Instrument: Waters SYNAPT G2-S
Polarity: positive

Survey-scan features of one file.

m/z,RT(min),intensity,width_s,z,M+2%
179.052,1.82,3.4e2,1,-,-
170.084,1.83,3.9e2,2,-,-
221.134,1.83,3.6e2,1,-,-
195.085,1.83,2.5e2,1,-,-
446.082,1.83,3.4e2,2,-,-
163.025,1.83,3.2e2,1,-,-
121.056,1.83,4.0e2,2,-,-
205.140,1.83,3.3e2,1,-,-
153.080,1.83,3.2e2,2,-,-
279.069,1.84,3.7e2,2,-,-
162.085,1.84,3.4e2,1,-,-
149.048,1.84,2.8e2,1,-,-
235.149,1.84,2.8e2,2,-,-
163.061,1.84,4.4e2,1,-,-
119.077,1.84,3.4e2,1,-,-
207.014,1.84,2.4e2,1,-,-
221.137,1.85,3.2e2,1,-,-
79.048,1.85,3.1e2,1,-,-
181.049,1.85,3.3e2,1,-,-
150.014,1.85,2.9e2,1,-,-
136.009,1.85,2.4e2,2,-,-
123.034,1.85,2.8e2,1,-,-
519.096,1.86,3.5e2,1,-,-
117.061,1.86,2.7e2,1,-,-
177.076,1.86,2.4e2,1,-,-
281.030,1.86,4.4e2,1,1,-
220.159,1.86,3.7e2,2,-,-
159.103,1.86,3.2e2,3,-,-
104.041,1.86,2.5e2,4,-,-
356.040,1.86,2.4e2,2,-,-
279.072,1.87,3.4e2,1,-,-
447.076,1.87,3.2e2,2,-,-
91.047,1.87,2.7e2,3,-,-
155.057,1.87,2.4e2,2,-,-
504.067,1.87,2.6e2,1,-,-
83.079,1.88,2.8e2,3,-,-
371.072,1.88,3.2e2,4,-,-
195.085,1.88,2.6e2,3,-,-
105.025,1.91,3.8e2,4,-,-
519.094,1.91,3.3e2,3,-,-
